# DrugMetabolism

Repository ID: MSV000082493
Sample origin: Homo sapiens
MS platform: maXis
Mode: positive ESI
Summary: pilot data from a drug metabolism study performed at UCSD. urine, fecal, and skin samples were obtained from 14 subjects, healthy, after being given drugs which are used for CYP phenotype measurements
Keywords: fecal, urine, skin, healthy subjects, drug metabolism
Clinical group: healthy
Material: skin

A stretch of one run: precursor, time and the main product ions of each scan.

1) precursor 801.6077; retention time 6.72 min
87.032:241;
117.089:625;
137.102:182;
174.066:157;
175.132:384;
233.173:133;
291.190:143;
316.248:148;
347.261:172;
349.271:182;
360.250:133;
599.389:138;
641.950:162;
697.372:192;
714.716:217;
715.511:187;
781.653:143;
797.639:817;
798.580:167;
798.653:241;
799.623:345;
801.606:10000

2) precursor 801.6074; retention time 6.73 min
117.088:305;
157.117:301;
175.132:326;
227.201:368;
228.206:217;
233.175:522;
273.194:259;
291.189:142;
334.244:163;
349.253:159;
351.232:130;
419.766:146;
487.367:167;
493.308:163;
769.527:176;
797.608:205;
798.640:472;
798.672:376;
799.518:226;
799.607:138;
799.847:142;
801.605:10000

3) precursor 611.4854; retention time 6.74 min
87.042:516;
109.096:438;
117.092:906;
157.117:391;
175.132:1266;
203.017:516;
267.157:672;
282.285:500;
284.155:516;
305.290:453;
355.084:406;
405.032:469;
411.363:1328;
411.904:406;
423.355:531;
567.455:391;
590.456:406;
591.494:406;
596.943:406;
608.484:516;
609.475:719;
611.488:10000

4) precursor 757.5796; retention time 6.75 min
117.087:421;
137.104:217;
233.175:221;
247.829:260;
273.180:213;
306.210:243;
337.102:300;
438.282:217;
445.239:213;
447.307:195;
467.312:273;
467.815:213;
496.332:352;
524.348:213;
525.863:239;
583.390:447;
621.425:217;
737.492:343;
753.637:269;
754.631:217;
755.598:360;
757.580:10000

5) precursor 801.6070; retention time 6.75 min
108.079:207;
117.085:429;
124.081:284;
175.132:598;
195.148:207;
214.158:215;
231.111:199;
262.195:199;
287.943:245;
399.201:245;
483.358:307;
495.320:253;
524.338:199;
601.436:222;
603.902:222;
614.460:222;
635.440:238;
778.036:291;
797.657:682;
798.564:276;
798.663:629;
801.604:10000

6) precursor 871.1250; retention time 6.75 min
175.133:5210;
186.123:4539;
207.095:2690;
228.818:2773;
302.199:2690;
344.244:3110;
389.252:4285;
445.826:2858;
447.293:6302;
496.042:2690;
505.329:3278;
540.658:3949;
563.369:3361;
565.639:3025;
621.418:3446;
679.467:7227;
737.518:3698;
795.533:3025;
796.543:4369;
868.691:4034;
869.568:3110;
871.121:10000

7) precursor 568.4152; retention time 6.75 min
99.076:2176;
108.083:4940;
111.073:1765;
115.073:2822;
133.084:1941;
135.113:1706;
137.106:2530;
166.125:2176;
175.129:7528;
176.129:3117;
205.051:1706;
233.179:3882;
234.162:2058;
239.117:1765;
262.194:2117;
310.311:5821;
411.359:10000;
412.366:3646;
426.306:2530;
447.990:1765;
475.323:1882;
565.574:2470

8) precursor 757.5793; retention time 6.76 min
99.075:281;
101.094:134;
117.089:219;
175.130:156;
186.128:210;
215.142:250;
227.205:166;
305.867:194;
323.248:131;
363.918:291;
411.371:178;
438.297:184;
496.829:156;
525.362:131;
525.855:169;
680.485:141;
699.474:175;
739.514:181;
753.628:178;
754.587:144;
755.619:153;
757.577:10000

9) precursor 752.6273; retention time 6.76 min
87.035:1161;
99.078:2549;
115.074:1133;
117.086:3174;
166.121:2891;
175.132:3032;
195.160:1274;
195.805:2238;
215.145:1982;
227.200:10000;
233.174:3428;
235.163:2549;
264.184:1671;
279.191:1615;
360.238:1501;
411.359:1813;
425.318:1729;
447.300:2749;
621.485:1077;
737.494:1246;
749.586:1274;
752.630:7080

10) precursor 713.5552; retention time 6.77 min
87.041:379;
99.077:423;
161.082:423;
171.097:325;
175.128:759;
204.150:423;
234.179:358;
253.031:390;
325.219:303;
337.103:910;
338.283:325;
359.248:390;
365.147:390;
564.382:303;
619.405:314;
637.528:336;
679.445:401;
709.338:314;
709.643:401;
711.470:878;
711.589:509;
713.553:10000

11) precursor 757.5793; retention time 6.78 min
157.119:179;
227.204:175;
228.204:231;
247.830:577;
273.189:179;
303.221:171;
325.219:197;
377.766:171;
411.346:216;
438.288:186;
442.299:193;
445.249:275;
467.310:283;
525.345:298;
554.374:301;
583.388:193;
630.939:182;
753.587:272;
753.648:361;
754.558:167;
755.441:260;
757.582:10000

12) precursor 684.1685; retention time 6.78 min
87.039:1914;
99.075:2291;
108.082:5874;
115.070:3989;
117.087:10000;
137.102:2964;
166.126:2615;
175.132:9082;
180.790:1348;
195.149:1644;
204.155:1401;
233.176:3396;
291.217:2238;
337.104:1401;
338.109:1995;
365.133:1591;
366.139:1995;
367.135:1832;
541.399:1321;
680.550:3828;
681.561:3289;
682.571:1698

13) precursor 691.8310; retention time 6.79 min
99.074:1404;
108.082:3640;
117.088:4729;
137.105:3267;
157.112:1376;
166.125:2321;
175.130:3640;
195.154:1433;
195.800:2292;
196.136:2637;
227.200:10000;
253.839:1776;
254.193:1891;
259.854:1719;
262.197:1376;
270.706:1433;
273.181:1289;
291.221:1318;
293.203:1633;
448.294:1805;
485.343:1376;
621.415:1633

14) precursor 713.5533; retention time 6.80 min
108.074:94;
115.068:104;
117.087:159;
166.124:104;
175.128:107;
186.123:269;
195.146:185;
206.135:164;
227.198:227;
322.231:104;
580.533:110;
709.594:224;
710.144:107;
710.466:245;
710.567:183;
710.614:172;
710.799:368;
711.002:125;
711.357:144;
711.492:107;
711.555:117;
713.555:10000

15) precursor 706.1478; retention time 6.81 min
87.041:663;
115.073:536;
117.090:740;
166.126:791;
175.131:1174;
179.069:485;
224.169:816;
227.203:4910;
228.206:446;
283.261:1313;
305.885:574;
306.210:778;
319.678:446;
347.243:510;
364.238:688;
365.135:10000;
366.140:2474;
367.142:842;
447.300:1046;
529.076:548;
703.512:854;
706.151:5049

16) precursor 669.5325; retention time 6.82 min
99.073:461;
123.039:293;
135.119:283;
154.092:388;
197.007:314;
229.199:272;
301.252:304;
323.270:325;
325.191:356;
388.282:272;
389.348:272;
410.931:293;
493.377:283;
646.020:283;
647.629:283;
650.569:345;
652.631:544;
665.525:335;
666.199:377;
666.533:314;
667.541:534;
669.527:10000

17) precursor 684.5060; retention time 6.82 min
76.045:1183;
87.039:2394;
99.076:3154;
108.082:1691;
115.073:1521;
117.085:10000;
137.105:5464;
157.117:3154;
159.150:1183;
166.124:4253;
175.129:9575;
231.157:1212;
233.174:9604;
338.107:1353;
339.122:1605;
349.266:2028;
365.138:2479;
366.137:2225;
367.141:1719;
367.294:1381;
664.448:1719;
681.562:4141

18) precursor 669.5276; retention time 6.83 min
94.075:144;
113.129:166;
117.085:154;
143.082:144;
146.094:149;
211.146:154;
215.158:226;
321.270:171;
324.187:171;
365.144:270;
383.229:144;
464.830:160;
622.039:182;
642.432:166;
643.574:154;
666.212:243;
666.543:204;
666.599:188;
666.927:160;
667.375:182;
667.558:342;
669.529:10000

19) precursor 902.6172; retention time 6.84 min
195.153:771;
264.179:1462;
272.180:905;
284.071:1091;
302.207:958;
337.102:878;
389.259:1277;
397.089:718;
406.404:771;
448.162:798;
650.227:798;
699.962:745;
795.539:745;
842.256:771;
853.572:1064;
861.034:798;
899.623:1170;
899.706:1277;
900.138:905;
900.286:1117;
900.973:745;
902.623:10000

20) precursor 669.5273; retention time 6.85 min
117.087:101;
125.127:105;
159.116:105;
175.150:101;
192.075:112;
227.201:108;
286.272:108;
311.292:112;
329.169:122;
338.106:115;
338.276:108;
365.131:143;
591.528:108;
593.454:112;
645.085:171;
665.562:115;
666.496:105;
666.540:185;
666.589:210;
667.511:210;
667.639:136;
669.528:10000

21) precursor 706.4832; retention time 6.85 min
166.119:701;
175.132:720;
194.113:432;
227.197:2468;
228.203:970;
247.830:826;
283.268:356;
284.266:519;
295.073:403;
328.170:413;
329.189:356;
357.198:346;
365.136:10000;
366.141:1941;
389.246:394;
411.368:356;
465.367:356;
563.375:509;
679.447:586;
682.164:403;
702.531:451;
706.482:5195

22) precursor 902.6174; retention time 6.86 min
99.074:383;
117.087:371;
137.104:754;
186.122:538;
227.203:454;
234.192:431;
240.100:586;
369.265:395;
377.064:347;
383.259:419;
445.280:490;
473.012:359;
511.176:347;
661.451:407;
813.796:347;
899.612:1339;
899.659:1304;
899.962:347;
900.149:646;
900.295:562;
900.656:574;
902.622:10000

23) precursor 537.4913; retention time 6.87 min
163.139:899;
173.075:955;
262.250:1602;
264.273:1938;
282.278:1180;
295.069:871;
298.879:871;
299.301:1180;
318.800:983;
336.803:1517;
354.814:1826;
363.784:1742;
381.806:5059;
408.790:1910;
426.799:3118;
453.806:955;
471.799:1882;
489.809:10000;
490.814:1854;
507.820:2135;
531.878:899;
537.488:9438

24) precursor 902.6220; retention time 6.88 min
158.094:281;
175.131:733;
186.120:264;
215.144:401;
236.873:298;
255.233:409;
273.187:324;
355.182:273;
447.291:273;
503.321:290;
563.379:375;
621.420:281;
679.462:673;
737.514:375;
899.600:341;
899.668:469;
900.153:707;
900.404:281;
900.650:1202;
900.713:298;
901.120:307;
902.622:10000

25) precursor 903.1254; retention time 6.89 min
83.079:244;
186.122:755;
331.744:333;
407.273:252;
447.290:304;
621.417:563;
737.497:252;
836.546:267;
846.563:341;
853.587:363;
892.720:267;
898.678:281;
899.669:407;
899.722:400;
899.953:459;
900.141:1066;
900.291:467;
900.647:1844;
901.133:348;
901.506:267;
901.612:1866;
903.125:10000

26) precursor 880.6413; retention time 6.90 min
108.082:1550;
115.073:2047;
117.086:5293;
157.119:2164;
166.124:2720;
175.130:10000;
195.147:2310;
204.155:1578;
215.164:1169;
217.103:1550;
224.167:1492;
231.170:1169;
233.174:4531;
234.180:1199;
262.195:1666;
291.222:2661;
310.234:1842;
320.237:1287;
349.257:1842;
407.810:1140;
542.406:1316;
876.760:1404

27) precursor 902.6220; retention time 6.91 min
157.122:186;
186.120:430;
193.123:186;
206.138:181;
331.210:171;
340.246:176;
389.255:207;
447.292:171;
535.471:171;
563.373:176;
619.419:321;
737.497:238;
795.555:336;
796.546:186;
853.607:233;
891.613:362;
895.931:186;
898.956:181;
899.643:290;
900.173:662;
900.639:989;
902.624:10000

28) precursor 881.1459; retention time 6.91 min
87.041:2240;
99.076:2542;
101.095:1721;
108.079:3225;
117.086:10000;
137.103:4399;
157.119:3552;
166.126:5820;
175.131:8115;
204.153:5000;
217.104:2922;
233.173:8442;
234.174:1721;
262.193:4780;
262.706:1639;
263.193:2131;
291.216:8140;
309.225:1776;
378.284:2050;
407.805:1721;
539.376:2076;
657.485:2405

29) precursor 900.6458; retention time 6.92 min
137.105:1868;
157.103:2832;
215.160:3132;
244.169:2529;
273.195:2410;
283.265:2350;
389.264:2832;
447.301:1927;
535.473:1927;
563.379:2289;
621.411:2832;
679.464:4397;
737.477:2410;
737.517:2108;
841.569:2289;
841.919:2410;
842.237:2469;
842.584:3013;
853.884:1989;
897.965:2048;
898.619:2529;
900.648:10000

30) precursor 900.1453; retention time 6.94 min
101.098:1879;
117.083:1940;
175.135:3091;
179.075:2181;
233.183:2303;
331.231:3333;
340.261:2181;
360.264:2242;
389.254:2424;
429.291:3274;
471.326:2061;
505.343:2546;
563.375:3152;
596.045:2000;
621.417:3879;
679.450:2424;
795.541:2061;
796.502:3394;
837.118:2181;
891.614:3152;
897.642:2122;
900.148:10000

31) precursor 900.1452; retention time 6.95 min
108.082:1416;
117.088:2389;
175.132:3230;
215.144:1991;
265.171:1770;
290.165:1858;
293.703:1637;
380.747:1327;
389.270:1726;
447.284:1593;
505.336:1726;
561.361:1549;
563.373:1947;
621.418:2168;
679.450:2212;
737.493:2301;
795.531:2478;
852.205:1504;
854.585:1903;
897.664:3008;
897.982:1593;
900.140:10000

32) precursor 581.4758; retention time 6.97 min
99.040:379;
179.181:341;
191.167:404;
217.111:606;
242.185:392;
262.248:619;
265.960:353;
274.122:454;
281.251:366;
299.257:594;
300.250:341;
333.190:341;
409.034:429;
558.028:467;
564.457:442;
571.890:379;
578.653:1490;
579.346:467;
579.512:518;
579.557:366;
579.664:669;
581.478:10000

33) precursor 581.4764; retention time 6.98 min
93.072:214;
111.113:262;
117.087:235;
122.087:214;
149.090:338;
177.101:214;
245.227:372;
263.232:600;
279.243:241;
281.247:593;
299.258:807;
300.264:331;
310.221:200;
495.243:228;
563.910:207;
564.507:214;
578.656:510;
579.323:269;
579.461:200;
579.498:510;
579.662:276;
581.474:10000

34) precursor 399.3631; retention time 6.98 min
83.055:1499;
107.079:1611;
109.061:3221;
111.113:3221;
117.955:3221;
133.971:2277;
135.114:2834;
135.965:1555;
137.128:2611;
147.115:1499;
163.072:3110;
171.078:1499;
191.098:1611;
271.200:1666;
318.976:1611;
337.991:2667;
368.000:2611;
377.009:1833;
377.996:3110;
382.344:1555;
397.292:2611;
399.365:10000

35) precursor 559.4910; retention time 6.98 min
98.031:1014;
117.087:1621;
119.026:1047;
141.159:845;
159.991:912;
166.164:811;
197.053:1149;
207.161:878;
217.099:2568;
227.201:10000;
228.190:1418;
281.252:1014;
305.253:811;
307.138:980;
367.031:946;
374.005:912;
395.900:845;
461.032:845;
477.991:878;
518.325:878;
556.524:1115;
559.492:1250

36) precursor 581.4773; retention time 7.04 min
124.084:210;
195.210:259;
198.144:202;
214.154:202;
233.231:428;
262.258:210;
265.148:242;
307.915:242;
327.338:210;
337.107:275;
395.376:226;
411.347:267;
497.992:218;
558.051:299;
561.152:242;
562.519:291;
578.407:275;
578.662:1059;
579.371:242;
579.496:275;
579.686:469;
581.475:10000

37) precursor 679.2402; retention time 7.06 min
107.081:145;
115.076:196;
171.019:145;
175.069:171;
175.130:238;
177.106:155;
236.999:145;
283.264:186;
337.105:4006;
338.106:842;
339.109:145;
339.133:176;
365.136:10000;
366.138:2656;
367.128:155;
367.149:186;
379.025:155;
585.022:176;
616.059:145;
659.043:181;
663.454:171;
677.459:181

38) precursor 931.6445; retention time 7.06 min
135.095:443;
157.098:426;
173.121:492;
186.129:426;
206.149:640;
233.176:492;
300.892:459;
331.224:459;
360.244:492;
455.282:492;
551.365:623;
625.404:459;
735.476:443;
736.820:508;
811.520:574;
893.313:475;
921.182:557;
928.144:525;
929.162:508;
929.654:1131;
929.697:901;
931.643:10000

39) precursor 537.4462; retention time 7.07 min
215.091:1000;
282.266:1550;
303.841:725;
318.789:1250;
336.803:1100;
339.190:700;
368.992:725;
381.798:3650;
400.061:700;
408.776:1050;
426.802:1450;
453.250:725;
471.813:1675;
473.813:725;
489.804:4751;
491.807:800;
496.070:775;
507.813:1650;
520.509:850;
521.477:800;
535.487:700;
537.448:10000

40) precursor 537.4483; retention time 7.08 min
175.100:461;
207.016:449;
282.278:710;
283.282:573;
310.798:461;
317.976:474;
318.796:561;
336.811:798;
354.830:511;
381.804:948;
397.785:611;
426.793:698;
444.808:948;
453.787:723;
471.788:1583;
477.273:436;
489.809:4402;
490.806:549;
491.810:573;
507.806:636;
507.829:760;
537.452:10000

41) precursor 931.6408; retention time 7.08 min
95.080:669;
111.115:485;
117.082:518;
136.096:468;
157.101:585;
206.135:468;
238.912:619;
323.143:485;
340.241:652;
389.257:652;
444.832:502;
505.342:502;
565.089:502;
601.411:602;
626.879:451;
730.035:803;
796.544:669;
876.557:485;
928.651:853;
929.182:1104;
929.666:1890;
931.639:10000

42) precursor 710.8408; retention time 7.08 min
97.062:468;
99.078:803;
108.083:839;
115.072:468;
117.088:420;
175.128:551;
189.164:456;
195.137:384;
233.173:803;
262.710:684;
333.214:612;
337.102:468;
344.168:408;
359.182:420;
365.136:10000;
366.140:2195;
380.276:456;
447.306:492;
621.404:504;
707.578:2686;
708.397:444;
708.585:1475

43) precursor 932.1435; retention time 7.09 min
186.119:762;
222.968:425;
238.990:469;
344.909:499;
449.017:689;
525.876:543;
563.375:1130;
579.484:455;
621.409:587;
639.444:499;
679.461:440;
680.445:440;
737.516:631;
795.539:425;
924.309:543;
928.713:557;
929.161:645;
929.660:2126;
930.173:792;
930.486:425;
930.638:2435;
932.138:10000

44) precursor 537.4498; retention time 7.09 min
117.085:460;
165.126:558;
187.148:460;
241.111:391;
281.287:572;
282.278:1255;
299.304:558;
310.296:418;
318.794:488;
319.801:432;
336.800:1074;
381.191:558;
381.798:1465;
409.791:404;
426.799:1381;
444.802:781;
471.795:1534;
473.796:502;
489.807:4392;
490.811:1617;
507.817:1437;
537.454:10000

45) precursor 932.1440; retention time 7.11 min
115.072:218;
175.133:385;
211.035:218;
233.172:286;
244.166:230;
309.287:205;
447.284:367;
538.690:261;
561.366:199;
563.369:273;
659.476:224;
679.470:435;
737.520:224;
795.534:249;
827.048:199;
911.636:224;
928.269:205;
929.165:1243;
929.673:1815;
930.173:976;
930.627:802;
932.145:10000

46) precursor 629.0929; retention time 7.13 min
99.075:1746;
109.104:1006;
117.087:1390;
137.104:1746;
167.131:829;
175.133:858;
176.133:1006;
193.774:1006;
233.179:2219;
290.151:947;
307.078:829;
328.680:858;
365.039:799;
367.347:976;
370.238:947;
400.369:858;
447.285:888;
541.395:947;
583.588:888;
584.020:1420;
627.102:1154;
629.095:10000

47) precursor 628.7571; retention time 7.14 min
108.077:1835;
117.086:1522;
166.122:2076;
175.131:4844;
193.768:1280;
215.083:1246;
232.111:1107;
233.176:2076;
261.132:1592;
351.233:1280;
368.135:1107;
387.223:2734;
447.293:1835;
459.315:1142;
496.336:1419;
509.310:1384;
554.896:1246;
625.037:2181;
625.495:3843;
626.338:1384;
626.508:1349;
628.762:10000

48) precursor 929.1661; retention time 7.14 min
97.063:2094;
158.130:4660;
186.121:2094;
215.140:8038;
233.180:3041;
395.273:2230;
447.293:2432;
448.295:2971;
465.330:2432;
506.346:2161;
605.384:2500;
621.428:2837;
679.459:5337;
680.469:2297;
737.507:3241;
738.479:3241;
768.694:2230;
796.541:2365;
807.557:2432;
925.642:2904;
926.684:2365;
929.160:10000

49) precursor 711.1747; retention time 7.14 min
87.038:1600;
108.080:1425;
117.087:2250;
137.104:1675;
147.085:1025;
157.119:1150;
175.133:2250;
185.081:900;
206.131:1125;
253.843:1125;
264.186:1075;
279.200:1150;
289.189:1100;
365.134:10000;
366.145:5498;
389.773:1525;
483.358:1050;
505.344:1500;
683.087:1150;
707.581:3101;
708.581:1700;
709.573:1500

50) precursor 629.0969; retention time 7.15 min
97.060:1146;
99.078:1610;
117.088:2910;
118.090:991;
174.053:1053;
175.130:2507;
186.122:1022;
193.771:1022;
204.155:991;
213.119:1115;
213.787:1146;
232.122:1578;
262.192:1517;
320.181:1053;
328.177:2106;
349.193:991;
408.237:1053;
438.778:1238;
444.763:1455;
496.331:1146;
505.338:1238;
629.093:10000

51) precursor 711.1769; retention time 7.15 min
99.076:994;
108.084:1271;
117.086:2761;
157.121:2266;
166.125:1962;
175.133:1299;
181.085:1188;
186.120:2045;
195.145:2072;
196.141:1630;
215.152:2458;
224.166:939;
233.176:4006;
291.212:1105;
326.097:1077;
365.135:10000;
366.142:4060;
367.150:1879;
505.331:1934;
707.477:1437;
707.575:2900;
708.576:3647

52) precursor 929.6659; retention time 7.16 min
99.075:3497;
117.086:2796;
175.131:4895;
233.174:2796;
262.135:2588;
291.228:2167;
302.212:2796;
389.262:3984;
561.397:3287;
563.379:4895;
564.380:4825;
621.408:2237;
679.499:2237;
737.499:4264;
737.538:2588;
738.491:3427;
819.000:2377;
911.629:2377;
920.661:2796;
926.079:2167;
926.698:5035;
929.662:10000

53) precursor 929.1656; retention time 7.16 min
99.075:2790;
157.101:2790;
175.130:2158;
186.122:2053;
215.146:4633;
235.155:1948;
445.307:2053;
503.304:3054;
525.361:2212;
545.363:2579;
551.363:2053;
563.380:2369;
621.412:3002;
651.463:3265;
679.460:5371;
680.478:2686;
795.551:2106;
853.594:2896;
910.311:2053;
912.614:2158;
926.690:2844;
929.166:10000

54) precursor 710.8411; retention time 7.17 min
87.036:977;
99.076:690;
108.082:3486;
117.087:1226;
137.104:2184;
157.097:1379;
166.125:1935;
175.130:786;
177.118:939;
215.151:1417;
233.168:1532;
235.156:804;
273.859:690;
356.923:709;
365.137:10000;
366.138:4541;
447.291:977;
505.318:747;
563.376:747;
707.492:977;
707.585:2203;
708.579:1053

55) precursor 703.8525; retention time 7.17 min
99.077:953;
108.080:1930;
115.069:953;
117.089:2861;
137.103:1768;
159.141:767;
166.130:767;
175.130:2441;
195.143:767;
233.172:1442;
251.199:744;
255.232:884;
257.052:721;
291.222:1209;
325.321:744;
345.079:698;
365.136:10000;
366.143:2976;
367.272:884;
429.784:861;
465.348:1163;
645.369:861

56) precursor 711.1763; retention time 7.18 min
108.081:2588;
115.076:2302;
117.087:1987;
137.101:1609;
157.121:2649;
166.125:2240;
175.133:1893;
186.124:2051;
195.149:2272;
224.166:2019;
233.174:1798;
279.200:2113;
291.212:1514;
365.138:10000;
366.134:3787;
366.167:1420;
367.142:1483;
707.564:3660;
708.466:1483;
708.532:1356;
708.584:3218;
709.556:1483

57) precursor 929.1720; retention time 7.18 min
88.042:1181;
166.125:1439;
186.125:2251;
302.213:1660;
331.208:1328;
331.227:1328;
360.752:1476;
409.770:1255;
447.304:1365;
505.329:1919;
563.374:2915;
621.418:1439;
679.470:2067;
681.477:1735;
737.487:1587;
746.071:1292;
796.529:1255;
853.583:2067;
911.635:1365;
912.641:1512;
912.693:1218;
929.170:10000

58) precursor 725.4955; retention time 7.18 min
117.088:1231;
158.964:1081;
204.155:1021;
262.132:961;
282.299:1021;
295.159:901;
371.240:871;
495.270:3213;
532.321:1111;
549.098:2192;
551.328:1231;
607.392:2312;
662.739:1081;
663.467:5195;
664.458:2554;
665.448:1231;
672.126:901;
686.445:1171;
722.483:931;
723.457:901;
723.574:1501;
725.492:10000

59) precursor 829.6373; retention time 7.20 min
99.073:732;
115.071:1151;
117.090:1004;
157.123:1318;
161.134:607;
175.131:2301;
186.124:1255;
233.181:607;
234.182:753;
287.026:858;
291.215:900;
299.217:795;
363.930:649;
430.291:607;
469.308:649;
515.380:607;
563.384:858;
565.522:670;
679.461:753;
825.660:1506;
827.620:649;
829.640:10000

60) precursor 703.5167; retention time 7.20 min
108.083:2472;
117.089:4365;
127.144:757;
145.085:623;
157.118:2405;
166.122:2805;
174.127:623;
175.129:3921;
194.143:557;
204.155:1871;
231.160:869;
233.177:1804;
235.056:579;
243.097:646;
279.195:646;
365.137:10000;
366.142:1113;
526.430:646;
562.468:623;
657.475:1693;
669.363:646;
690.033:690

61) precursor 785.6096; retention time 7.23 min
99.076:1099;
117.092:992;
138.109:1046;
175.129:1796;
186.120:911;
195.799:992;
215.144:1180;
215.173:1340;
255.236:1180;
264.177:965;
291.212:1582;
339.279:1234;
349.255:1234;
448.275:938;
505.337:1663;
653.092:911;
725.549:938;
781.513:1234;
782.574:992;
783.544:1528;
783.856:2064;
785.606:10000

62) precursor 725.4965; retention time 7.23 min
87.041:829;
99.076:829;
157.098:721;
193.772:1048;
227.118:786;
233.006:829;
273.184:1442;
291.168:786;
302.208:829;
389.253:808;
439.203:939;
447.310:1113;
505.334:873;
551.322:1376;
563.378:961;
663.413:1288;
663.464:3145;
685.428:1484;
720.537:851;
722.614:873;
723.552:851;
725.494:10000

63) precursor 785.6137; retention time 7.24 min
81.027:416;
108.084:499;
115.057:444;
117.089:1707;
157.122:846;
175.131:1567;
195.144:416;
206.138:527;
244.169:416;
255.232:513;
312.225:541;
514.849:679;
669.734:486;
679.451:513;
737.468:458;
781.601:527;
782.361:416;
782.658:583;
783.198:458;
783.542:2108;
783.877:1942;
785.605:10000
